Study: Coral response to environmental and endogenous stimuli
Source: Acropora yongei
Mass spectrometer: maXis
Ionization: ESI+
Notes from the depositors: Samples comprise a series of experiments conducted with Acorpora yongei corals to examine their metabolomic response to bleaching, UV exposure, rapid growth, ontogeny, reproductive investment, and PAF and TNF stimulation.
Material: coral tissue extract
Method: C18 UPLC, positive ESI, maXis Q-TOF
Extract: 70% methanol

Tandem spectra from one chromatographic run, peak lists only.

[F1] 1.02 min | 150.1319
150.134 12
136.104 11
135.105 100
134.944 17
134.099 31
132.959 11
121.085 11
120.080 10
119.075 9
116.934 16
106.063 7
94.070 5
90.905 7

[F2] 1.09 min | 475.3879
473.327 31
404.351 14
398.244 15
379.397 19
357.883 17
356.867 20
351.041 16
338.841 17
326.151 15
306.293 17
267.119 24
225.073 18
223.067 100
215.071 17
207.069 78
168.062 20
150.057 14
149.047 61

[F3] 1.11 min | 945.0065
945.009 100
938.018 13
892.677 11
809.051 12
753.833 12
730.278 24
698.161 30
200.092 14

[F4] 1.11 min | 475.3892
473.319 34
414.276 17
378.831 19
367.372 15
363.864 16
357.875 17
351.903 15
304.373 17
253.104 16
248.923 19
225.075 21
223.066 61
208.074 15
207.070 100
201.068 17
200.058 20
151.020 17
149.046 24

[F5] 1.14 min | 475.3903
473.318 36
362.882 14
347.905 18
327.886 14
311.895 14
302.142 14
276.893 13
225.087 15
224.063 19
223.064 73
207.069 100
200.061 29
199.058 14
192.048 14
167.056 21
149.043 47
134.056 14
133.054 14

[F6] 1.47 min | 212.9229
212.919 20
195.911 23
194.912 26
173.938 24
172.960 20
168.927 23
142.985 51
136.944 20
134.979 26
133.979 100
125.940 22
124.976 37
123.947 20
116.931 33
115.970 36
106.964 70
97.961 20
89.932 20

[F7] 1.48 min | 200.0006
196.006 25
176.979 70
175.974 38
174.974 30
158.970 84
156.967 31
155.923 26
141.958 37
140.960 82
138.953 47
134.940 40
131.979 23
123.952 19
122.951 100
115.978 19
101.951 38
96.938 29
96.092 21

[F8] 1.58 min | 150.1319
150.129 52
135.132 28
135.105 100
134.942 5
134.102 63
132.079 28
130.952 26
120.079 44
116.931 54
103.056 12
91.057 37

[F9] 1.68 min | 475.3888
473.321 63
404.843 20
352.979 19
343.321 24
340.866 22
242.927 24
226.059 22
224.064 30
223.063 65
215.071 20
209.062 27
208.070 28
207.068 100
167.057 38
151.042 19
149.048 47
134.050 20
133.052 22

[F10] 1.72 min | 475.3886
473.316 59
390.851 20
361.782 18
341.259 18
327.363 21
326.794 19
307.876 18
224.068 45
223.065 100
209.066 31
207.069 86
202.060 35
200.065 25
183.992 19
167.052 18
152.149 17
149.047 21
133.052 29

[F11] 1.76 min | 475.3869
473.323 61
467.260 16
423.858 18
400.877 16
364.829 17
364.312 19
363.370 18
352.864 16
340.381 16
278.854 17
241.082 24
225.080 31
225.037 16
223.063 100
207.072 91
167.056 30
149.047 32
133.050 23

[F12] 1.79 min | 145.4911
142.986 22
140.987 20
134.998 20
133.981 36
125.980 18
124.975 100
124.015 19
122.016 29
117.075 21
116.974 16
116.952 28
116.933 18
115.969 18
106.964 22
106.008 24
104.007 16
97.959 31
88.957 23

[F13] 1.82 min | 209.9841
199.935 18
176.981 26
168.924 23
166.952 21
163.965 28
157.953 24
152.953 28
143.951 19
142.985 39
140.960 54
134.942 23
133.982 63
124.975 54
122.952 36
120.945 32
115.970 100
106.964 64
97.960 18

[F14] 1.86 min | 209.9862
174.981 18
172.971 17
158.970 22
155.159 15
142.986 29
140.960 30
138.961 15
134.942 27
133.979 100
124.974 45
122.953 32
121.961 16
120.951 17
118.936 48
116.969 17
115.971 32
106.966 32
97.959 15

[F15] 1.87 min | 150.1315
150.131 10
137.110 9
136.105 27
135.873 6
135.107 100
135.044 10
134.946 11
134.098 45
120.082 32
118.967 14
118.061 6
117.060 12
116.934 26
107.074 14
106.006 5
104.007 14
100.955 17
91.055 16

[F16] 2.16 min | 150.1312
137.031 6
136.107 12
135.105 100
134.949 16
134.099 44
121.966 14
116.934 18
108.092 14
105.057 13
103.058 19

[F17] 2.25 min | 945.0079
944.999 100
941.837 37
854.730 71
852.957 53
852.027 53
814.828 41
782.736 37
757.662 63
680.106 29
352.097 53

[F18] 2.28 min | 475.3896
473.320 68
421.824 26
357.894 22
347.348 24
268.117 23
243.924 20
224.064 35
223.064 100
208.071 85
207.073 91
200.980 19
200.067 32
182.027 19
167.058 21
163.931 20
149.046 50
135.048 21
133.054 28

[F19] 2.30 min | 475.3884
473.318 41
427.808 21
426.833 23
365.441 23
355.384 22
292.904 21
286.900 20
277.032 21
225.112 22
223.064 100
207.070 69
200.060 31
190.075 27
169.038 20
167.058 53
149.047 47
133.051 46
99.067 22

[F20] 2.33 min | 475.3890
473.321 61
419.143 19
399.181 21
382.901 25
381.431 21
380.335 20
372.121 22
362.987 21
346.840 19
337.194 20
276.890 20
224.066 20
223.066 100
213.065 20
207.070 58
200.063 37
149.047 49
133.052 29

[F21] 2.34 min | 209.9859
190.940 22
170.966 22
168.956 16
164.972 28
163.964 36
145.952 17
142.987 17
142.962 18
140.962 27
134.945 38
133.980 17
124.975 65
122.948 29
116.933 28
115.968 29
106.965 100
97.960 36
88.953 19

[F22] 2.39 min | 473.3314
429.097 21
418.828 20
364.843 20
359.311 19
349.730 19
333.898 18
273.858 21
230.926 18
224.069 32
223.092 19
223.065 100
207.069 68
203.070 18
202.063 18
200.061 37
195.062 18
149.045 56
145.059 18

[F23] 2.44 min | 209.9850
177.982 17
163.964 17
161.962 14
158.967 21
156.964 23
147.935 15
145.954 14
142.985 21
134.945 28
133.982 100
128.989 15
125.934 16
124.975 30
116.933 29
115.971 15
106.966 20
97.959 24
88.955 14

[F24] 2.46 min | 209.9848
188.933 24
176.977 27
172.970 34
170.969 20
162.977 20
154.956 22
150.955 22
142.987 84
140.961 26
138.964 22
133.982 100
124.975 78
120.961 21
116.928 20
115.967 55
106.963 57
97.961 34
88.955 23

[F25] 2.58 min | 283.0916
279.925 12
260.914 12
239.931 9
226.907 12
218.956 11
215.889 9
207.897 9
203.913 11
166.101 9
163.949 9
157.109 9
153.917 9
137.068 17
137.031 9
136.063 100
119.039 13
112.048 12
103.894 9

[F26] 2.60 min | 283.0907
280.943 11
246.899 12
239.919 9
225.937 9
224.889 9
215.883 8
197.942 10
195.925 8
194.976 9
180.955 9
167.142 9
163.152 8
138.065 8
137.060 8
136.064 100
134.940 8
119.035 9
94.038 8

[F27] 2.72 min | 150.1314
150.133 14
136.112 10
136.061 9
135.882 5
135.164 7
135.105 100
135.030 12
134.940 24
134.097 46
133.012 13
121.086 9
120.084 10
118.064 10
116.931 11
107.078 14
106.063 9
95.075 11
90.994 12

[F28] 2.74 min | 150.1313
150.129 17
148.112 6
137.178 8
136.109 8
135.106 100
134.943 10
134.099 59
121.085 9
121.033 5
120.082 33
119.073 7
118.065 7
116.933 5
107.073 8
105.068 11
104.047 7
104.010 16
103.060 5

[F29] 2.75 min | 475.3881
473.320 24
400.714 17
394.856 20
389.425 18
385.398 23
376.893 18
352.908 19
344.369 22
317.903 21
294.074 22
224.075 19
223.064 100
208.075 18
207.069 53
202.062 31
200.071 21
136.077 19
133.054 56

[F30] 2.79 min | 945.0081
944.999 100
892.695 71
860.560 29
808.660 82
756.715 58
746.127 68
742.657 55
725.119 58
703.868 54
651.257 65
639.195 81

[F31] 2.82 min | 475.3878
473.313 20
466.834 22
355.973 22
322.871 19
284.039 19
226.121 38
223.064 100
220.011 21
209.076 25
208.070 26
207.069 85
202.059 20
167.052 31
150.041 20
149.047 32
145.071 18
136.080 27
129.106 35

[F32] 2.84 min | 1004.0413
957.383 10
951.873 7
947.684 11
946.312 9
944.970 15
944.091 6
943.991 100
927.011 7
924.377 6
922.037 13
911.714 8
899.593 7
819.220 11
802.339 18
786.119 22
782.663 11
720.180 17
158.965 13

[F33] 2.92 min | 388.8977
368.831 58
367.369 52
364.396 51
363.906 53
352.873 53
312.869 53
300.070 52
299.098 66
294.904 53
290.858 68
276.897 55
269.940 55
261.071 56
215.945 100
189.083 50
165.141 52
149.025 66
147.115 55

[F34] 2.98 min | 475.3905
473.322 20
385.675 19
383.852 19
357.860 19
349.135 22
347.145 19
331.152 20
330.895 19
241.070 23
225.062 22
224.066 43
223.065 100
209.069 24
207.070 70
200.064 29
177.035 23
150.054 30
133.051 28

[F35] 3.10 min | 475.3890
473.321 49
407.326 23
385.343 27
384.859 21
363.374 21
361.805 27
331.931 24
320.847 24
253.855 23
223.064 68
209.068 26
209.063 31
208.069 47
207.068 100
203.022 24
201.122 22
200.063 35
187.107 20

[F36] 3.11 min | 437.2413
437.236 100
398.891 9
377.369 9
374.868 13
358.851 10
356.837 10
355.857 10
354.953 11
315.845 11
281.352 10
252.908 9
246.096 9
183.017 9
163.145 10
139.084 9
129.107 9
121.990 9
120.086 9

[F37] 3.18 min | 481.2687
433.947 78
388.337 85
387.859 73
386.856 88
381.885 84
368.880 84
361.805 77
353.903 91
353.166 82
352.949 76
336.183 77
335.872 91
298.159 80
274.227 81
181.067 81
173.033 100
137.077 76
129.101 77

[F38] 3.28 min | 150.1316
144.980 6
136.108 16
135.105 93
134.942 9
134.097 100
132.008 9
122.910 8
120.083 20
119.967 8
119.075 11
116.933 11
108.081 12
107.070 9
107.049 5
104.016 7
91.054 9
90.905 7
71.000 10

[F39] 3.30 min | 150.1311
150.129 23
136.972 13
136.107 27
135.940 11
135.106 100
134.944 8
134.098 74
133.014 10
123.074 12
121.095 13
120.083 29
119.073 13
117.071 12
108.911 10
108.079 9
107.074 12
104.012 9
92.057 30

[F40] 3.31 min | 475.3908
473.324 30
387.851 17
381.015 17
379.222 17
371.883 21
363.393 21
349.853 18
325.372 22
320.134 17
312.837 20
225.063 17
223.065 100
207.069 42
200.061 24
149.045 29
133.052 40
130.065 18
127.120 20

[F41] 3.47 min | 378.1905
378.185 18
350.879 18
334.195 20
330.924 21
324.385 16
314.212 14
294.902 27
276.164 29
275.158 100
272.891 15
243.186 15
208.072 15
202.090 20
194.921 15
175.093 16
165.052 15
147.096 14
141.053 24

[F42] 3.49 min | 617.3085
617.301 100
609.289 25
608.795 22
599.796 24
595.296 25
571.827 22
565.331 21
554.757 25
534.756 22
486.717 25
472.761 22
415.228 27
405.400 27
369.164 21
357.221 23
306.210 22
270.896 22
159.090 66

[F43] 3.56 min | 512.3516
442.814 10
438.817 9
413.668 10
379.870 10
375.392 10
336.121 10
330.406 10
288.940 12
285.195 12
284.196 68
239.177 21
199.181 21
172.117 17
171.114 100
166.158 10
141.102 10
129.104 18
116.072 20

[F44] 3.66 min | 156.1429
142.988 32
138.957 13
138.937 18
134.947 24
133.981 30
124.975 100
122.950 11
118.925 12
116.976 16
116.933 18
115.969 24
115.038 12
115.006 12
111.960 13
106.967 13
99.992 15
97.960 23
88.953 17

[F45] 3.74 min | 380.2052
380.200 47
336.209 20
335.180 30
323.912 21
319.383 20
311.192 22
307.177 23
306.177 38
294.175 27
293.174 26
284.878 19
279.173 33
278.179 28
277.176 100
222.071 22
141.046 27
128.044 28
124.096 19

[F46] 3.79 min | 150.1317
150.130 15
136.107 8
136.024 3
135.105 100
134.947 11
134.098 65
122.161 4
122.098 9
121.930 6
120.085 24
116.935 8
108.077 9
106.063 8
103.054 8
91.059 8

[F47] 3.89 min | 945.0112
945.002 72
942.056 74
931.956 45
928.229 31
863.789 74
832.677 86
795.246 72
783.916 35
768.762 34
765.003 41
748.247 58
736.691 42
694.217 100
511.237 39
450.020 78
440.254 45
285.086 43
276.125 78

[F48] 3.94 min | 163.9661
159.023 19
154.958 20
145.955 20
142.983 27
136.943 19
133.980 100
131.074 21
124.974 98
118.936 20
115.971 53
111.962 20
106.965 35
103.020 19
99.954 19
97.959 34
93.999 20
89.955 20
88.954 22

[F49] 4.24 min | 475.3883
473.321 31
383.891 16
364.893 18
345.966 15
340.862 16
318.892 19
268.122 36
252.876 15
225.075 25
224.057 21
223.090 18
223.066 100
212.920 16
208.075 15
207.069 44
200.061 15
167.053 19
149.046 49

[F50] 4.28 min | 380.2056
380.202 15
352.209 17
337.216 10
316.895 11
314.917 10
275.160 11
245.198 19
241.995 10
221.090 10
202.064 64
185.043 19
170.094 12
168.079 10
156.053 12
141.050 24
139.031 15
128.039 26
127.034 100

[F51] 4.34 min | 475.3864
473.320 29
401.025 22
395.868 26
358.976 19
339.098 20
295.872 20
225.070 36
224.063 44
223.065 100
208.071 27
207.072 49
202.064 31
194.002 21
185.947 21
167.055 19
149.046 50
144.071 19
133.056 21

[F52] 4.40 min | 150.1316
150.129 8
148.112 6
136.107 11
135.105 100
134.940 4
134.099 44
133.097 5
133.076 5
132.081 5
121.941 4
121.084 10
120.100 5
120.081 32
117.869 4
116.932 10
104.048 4
94.065 5
91.055 4

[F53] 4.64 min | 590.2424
505.038 13
490.664 13
488.815 15
471.175 13
464.854 12
457.657 12
452.947 12
405.224 100
403.020 12
398.383 14
383.250 20
340.884 20
332.827 11
293.092 13
249.174 14
207.995 13
137.063 12
120.965 12

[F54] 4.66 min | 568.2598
504.242 11
480.944 12
470.656 12
453.167 13
451.495 14
417.465 16
406.916 11
397.199 12
390.356 14
361.820 19
351.217 30
349.968 11
349.373 17
278.180 18
277.179 100
272.913 13
161.110 16
137.059 13

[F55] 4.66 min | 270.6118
260.939 62
244.138 64
241.082 63
233.903 64
224.894 66
213.149 83
206.888 68
189.110 62
185.093 100
173.039 86
172.076 65
160.924 93
147.127 66
141.962 68
140.005 79
134.017 68
117.995 61
113.990 71

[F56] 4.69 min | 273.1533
253.143 41
244.129 100
236.127 34
235.130 45
231.139 45
226.119 64
216.114 28
207.137 32
205.091 26
204.127 35
201.183 25
197.111 43
183.113 30
181.917 26
151.083 24
146.060 23
113.988 69
105.072 51

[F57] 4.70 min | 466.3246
413.288 43
412.286 63
338.257 26
337.252 100
320.247 25
319.242 56
318.204 13
309.256 14
295.240 16
241.195 15
227.179 28
227.144 33
225.165 24
223.146 17
214.166 14
213.164 56
209.133 43
158.082 48

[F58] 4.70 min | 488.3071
470.291 100
453.125 19
442.271 18
414.267 56
413.269 65
388.883 21
379.025 20
354.383 20
354.030 21
352.871 20
340.653 23
317.323 21
316.852 18
294.904 18
233.082 19
197.125 20
187.110 21
137.143 21

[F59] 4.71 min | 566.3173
552.467 8
500.789 7
482.866 7
462.728 7
456.877 8
442.483 8
431.182 7
395.211 13
356.848 9
334.863 7
323.225 7
295.191 8
277.179 7
259.116 7
226.152 7
185.077 21
184.075 100
135.065 7

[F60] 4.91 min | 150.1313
148.111 6
146.973 4
136.110 20
135.104 100
134.942 4
134.098 41
122.099 5
121.083 3
120.083 18
108.079 5
107.072 5
105.064 4
94.066 4
